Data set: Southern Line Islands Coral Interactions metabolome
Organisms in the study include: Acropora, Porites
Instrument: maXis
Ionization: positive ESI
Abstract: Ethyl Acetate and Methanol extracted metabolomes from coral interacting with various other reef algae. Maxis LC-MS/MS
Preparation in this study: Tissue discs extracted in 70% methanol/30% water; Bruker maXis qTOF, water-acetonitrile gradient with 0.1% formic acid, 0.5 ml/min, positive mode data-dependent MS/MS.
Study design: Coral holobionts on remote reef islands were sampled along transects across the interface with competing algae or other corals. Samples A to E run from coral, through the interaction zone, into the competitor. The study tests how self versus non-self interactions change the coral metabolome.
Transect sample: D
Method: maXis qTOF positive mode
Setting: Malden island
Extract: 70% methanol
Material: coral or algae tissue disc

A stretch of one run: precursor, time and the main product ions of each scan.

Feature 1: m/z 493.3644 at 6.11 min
-----
  95.1096=27
  117.1025=30
  123.0751=38
  129.0905=27
  131.1202=31
  135.0178=48
  137.1015=37
  150.1391=32
  184.1246=100
  190.0559=32
  195.9095=28
  196.1519=31
  203.0782=27
  212.9733=37
  217.1269=35
  251.1872=27
  253.1659=33
  254.9902=36
  258.1818=30
  265.2918=45
  278.2025=32
  292.1135=30
  308.0315=33
  333.0797=30
  341.2502=34
  344.1112=34
  356.3662=28
  371.4550=34
  372.7067=27
  373.2256=30
  393.3275=29
  406.6952=28
  407.2091=30
  433.3710=28
  450.9575=28
  491.4493=40
-----

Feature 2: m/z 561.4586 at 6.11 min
-----
  104.1333=18
  119.1142=14
  140.1787=13
  147.0186=27
  157.1381=11
  173.1719=15
  187.1883=12
  213.0779=12
  258.0826=15
  293.1998=11
  331.2514=12
  331.2985=15
  335.2665=13
  341.2666=13
  349.3669=11
  358.9863=22
  370.1863=12
  370.2706=12
  370.7763=14
  371.0792=16
  371.3438=13
  381.3757=16
  397.3247=14
  425.1808=13
  428.9362=14
  429.3403=15
  438.1118=12
  461.3130=13
  462.0785=13
  491.3757=13
  492.4882=12
  505.3721=100
  506.3791=15
  532.0488=14
  534.9545=11
  561.4574=81
-----

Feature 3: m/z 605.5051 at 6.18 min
-----
  104.1348=15
  116.8635=22
  122.0914=17
  139.1132=16
  145.1449=17
  153.1614=14
  175.1879=16
  267.2927=14
  285.3324=18
  287.3297=17
  293.2850=18
  326.2745=18
  343.1482=18
  343.2957=16
  358.3379=17
  376.2040=17
  387.1582=18
  398.3410=16
  403.3979=17
  423.3135=16
  434.9844=15
  440.1264=18
  469.7087=21
  485.4325=15
  486.4287=17
  505.5829=19
  523.4781=27
  524.4793=16
  544.4238=17
  544.4777=16
  545.4642=29
  546.4749=20
  547.4614=25
  574.5967=17
  585.3871=16
  605.5126=100
-----

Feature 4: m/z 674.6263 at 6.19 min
-----
  104.1348=92
  121.1365=68
  133.1336=73
  135.0860=69
  307.2495=73
  321.2497=80
  322.3872=92
  331.0485=63
  331.3709=63
  337.3801=66
  349.3483=75
  356.2498=63
  366.7133=80
  379.2950=64
  390.1483=66
  403.7102=73
  405.3195=68
  406.3059=78
  407.2946=64
  407.9124=92
  432.6917=100
  437.2082=66
  437.3215=81
  483.7677=69
  508.8688=71
  509.1337=75
  513.2786=68
  515.7799=66
  542.4617=68
  551.1936=68
  561.3761=76
  562.4849=68
  581.9296=71
  586.5491=78
  591.3353=68
  600.9529=68
-----

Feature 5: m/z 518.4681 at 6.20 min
-----
  104.1356=16
  115.9423=18
  125.0407=14
  131.1156=17
  161.1834=15
  182.0552=13
  183.9616=14
  184.1205=100
  185.1267=17
  199.0871=16
  220.9239=19
  236.2149=15
  249.0843=17
  264.2069=22
  279.2393=19
  285.1106=15
  290.2726=16
  291.2059=17
  295.2449=15
  301.7063=13
  305.0240=13
  323.2685=16
  361.9756=15
  366.3551=14
  372.3264=14
  387.3971=14
  407.9445=16
  413.3575=14
  431.3901=17
  445.4456=14
  455.3472=17
  457.3631=14
  485.3363=14
  499.4566=19
  500.4268=16
  516.3496=14
-----

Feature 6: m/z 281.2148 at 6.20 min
-----
  61.0152=42
  91.0711=41
  97.0391=37
  100.1001=35
  104.1369=35
  105.0978=57
  113.0436=57
  118.0500=36
  118.9488=39
  120.0458=36
  122.9970=47
  130.0239=44
  130.0580=54
  131.0746=41
  133.0966=100
  135.1577=41
  149.0582=37
  150.1293=36
  151.0796=35
  155.0583=44
  155.1235=65
  163.0817=47
  167.0455=45
  169.9755=43
  172.9912=35
  173.0960=45
  179.1502=44
  180.1400=52
  194.1307=35
  194.9661=39
  196.9528=36
  213.1389=36
  229.1016=37
  233.1049=45
  237.0876=36
  265.1395=41
-----

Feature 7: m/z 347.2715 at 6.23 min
-----
  133.0578=63
  156.0809=45
  189.0693=71
  193.2191=56
  201.0974=42
  217.1063=54
  228.1126=100
  233.0866=56
  233.1755=52
  235.1931=45
  237.1183=55
  249.1880=55
  258.2809=46
  259.1101=48
  261.2097=40
  262.2209=42
  282.2074=44
  289.2223=48
  290.7238=52
  291.2229=51
  291.6986=49
  292.8113=60
  293.1230=46
  294.1412=65
  327.3216=56
  328.1901=55
  329.2583=49
  341.2724=43
  345.2560=43
  345.2783=57
  345.3677=49
-----

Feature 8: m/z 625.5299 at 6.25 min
-----
  104.1362=100
  137.0642=25
  203.0583=29
  233.2325=28
  247.1561=28
  265.0617=28
  279.1362=29
  281.0383=25
  287.3095=25
  293.1245=80
  296.1382=23
  303.2849=25
  327.2820=23
  331.9328=24
  332.9744=25
  339.1923=23
  341.0387=27
  341.2755=57
  343.1371=34
  345.2642=25
  349.2404=30
  352.2039=23
  376.2620=25
  399.3619=28
  411.3164=24
  470.1316=25
  487.4478=23
  499.3898=32
  507.3792=28
  525.4078=23
  551.1375=24
  551.8995=32
  565.3967=24
  607.4992=42
  608.5289=38
  610.4368=28
-----

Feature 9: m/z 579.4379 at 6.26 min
-----
  98.0890=27
  104.1328=23
  115.1036=27
  136.1197=27
  157.0632=26
  162.1756=25
  173.1431=27
  179.1502=25
  184.1263=30
  237.1918=27
  250.0654=28
  263.3243=36
  274.1900=24
  281.0984=34
  293.6908=25
  304.1973=25
  317.2664=28
  341.2997=25
  343.1224=23
  351.3452=25
  353.3559=100
  371.3745=25
  389.3781=23
  390.3567=24
  392.4241=25
  393.2644=23
  403.4063=34
  407.3025=31
  463.4273=25
  475.2988=27
  476.3017=24
  518.2465=23
  531.3272=23
  544.4849=41
  546.3257=26
  577.4888=26
-----

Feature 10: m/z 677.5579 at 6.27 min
-----
  135.1253=13
  189.0775=9
  245.2879=10
  263.3068=9
  264.3169=9
  289.2155=10
  305.2535=10
  323.4010=9
  337.1943=9
  337.3874=10
  347.2569=11
  362.9646=10
  363.2719=9
  365.2278=11
  371.2901=9
  379.3067=12
  389.2760=9
  391.2303=10
  408.4120=11
  416.3983=9
  421.2375=15
  429.3775=10
  444.1695=10
  451.2238=10
  463.0974=10
  498.6651=12
  515.4532=18
  527.9522=10
  569.4886=10
  574.3487=10
  592.1584=11
  593.4766=10
  595.5198=9
  599.9238=9
  622.1625=9
  677.5566=100
-----

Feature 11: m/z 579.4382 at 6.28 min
-----
  147.0220=27
  159.0351=23
  161.0975=25
  165.1369=25
  179.0197=24
  203.1037=47
  251.0799=27
  251.2030=25
  262.2982=29
  263.2372=23
  275.3382=24
  277.1577=29
  282.1372=30
  313.2446=24
  313.3679=27
  321.1177=28
  341.1528=24
  342.3669=29
  349.2598=25
  351.2930=28
  353.3649=100
  354.3476=26
  354.3805=41
  354.4300=29
  355.3787=28
  357.2874=25
  362.9532=27
  367.2815=30
  379.3028=28
  406.2698=24
  457.3499=26
  501.9909=24
  511.4290=43
  512.4213=24
  518.1830=25
  538.1404=30
-----

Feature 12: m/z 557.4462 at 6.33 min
-----
  109.1321=18
  109.1478=15
  113.0902=18
  117.0228=14
  121.0993=15
  125.0296=14
  127.0676=13
  139.9973=13
  149.1729=15
  150.1732=16
  151.1850=13
  165.2034=15
  177.0729=24
  182.1116=15
  188.1454=15
  205.2368=13
  233.1626=15
  239.3001=22
  240.3053=23
  266.0478=14
  267.2829=16
  270.1379=15
  285.2887=14
  289.2362=21
  289.2900=15
  301.2328=17
  313.3560=100
  314.3715=16
  325.7246=18
  357.2573=15
  375.0005=18
  423.6635=16
  434.4490=14
  464.6837=14
  505.4531=13
  555.3042=14
-----
